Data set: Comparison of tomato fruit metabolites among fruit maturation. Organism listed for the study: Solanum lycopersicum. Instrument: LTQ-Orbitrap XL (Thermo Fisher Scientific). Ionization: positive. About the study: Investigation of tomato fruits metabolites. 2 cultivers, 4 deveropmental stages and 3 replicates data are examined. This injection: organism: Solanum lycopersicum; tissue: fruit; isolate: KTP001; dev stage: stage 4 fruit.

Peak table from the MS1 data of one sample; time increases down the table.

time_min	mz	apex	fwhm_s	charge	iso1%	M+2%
14.62	578.270	4.5e4	14	-	-	-
14.62	578.228	4.3e4	9	-	-	-
14.62	644.218	4.1e4	11	-	-	-
14.62	505.134	4.0e4	9	-	-	-
14.67	286.111	2.3e5	10	1	10	-
14.67	304.121	1.4e5	12	1	16	-
14.67	273.170	5.1e4	17	-	-	-
14.70	273.087	1.1e5	16	1	16	-
14.70	199.184	5.7e4	5	-	-	-
14.73	245.092	4.0e4	16	-	-	-
14.76	682.255	6.7e4	9	-	-	-
14.76	544.232	5.8e4	19	-	-	-
14.76	247.190	4.1e4	17	-	-	-
14.79	430.255	1.8e5	14	1	23	-
14.79	282.112	5.7e4	11	-	-	-
14.79	327.010	5.5e4	11	-	-	-
14.79	320.207	4.1e4	9	-	-	-
14.79	447.222	3.6e4	11	-	-	-
14.85	412.179	2.2e5	11	1	20	-
14.85	199.180	1.0e5	41	-	-	-
14.85	327.004	5.9e4	11	-	-	-
14.85	657.251	5.2e4	13	-	-	-
14.85	116.071	4.3e4	18	-	-	-
14.88	271.165	4.4e4	13	-	-	-
14.91	303.090	1.9e5	13	1	16	-
14.91	163.133	1.4e5	131	1	9	-
14.91	448.181	8.1e4	13	-	-	-
14.91	462.176	4.9e4	13	-	-	-
14.91	123.117	4.4e4	15	-	-	-
14.91	276.126	4.2e4	13	-	-	-
14.91	256.078	4.1e4	11	-	-	-
14.91	578.174	4.0e4	43	-	-	-
14.91	135.080	3.8e4	7	-	-	-
14.94	199.096	3.0e5	15	1	12	-
14.94	378.176	2.2e5	13	1	17	-
14.94	181.086	1.4e5	13	-	-	-
14.94	163.075	9.7e4	11	-	-	-
14.94	437.181	9.4e4	13	1	28	-
14.94	249.060	8.4e4	13	-	-	-
14.94	296.197	8.3e4	13	-	-	-
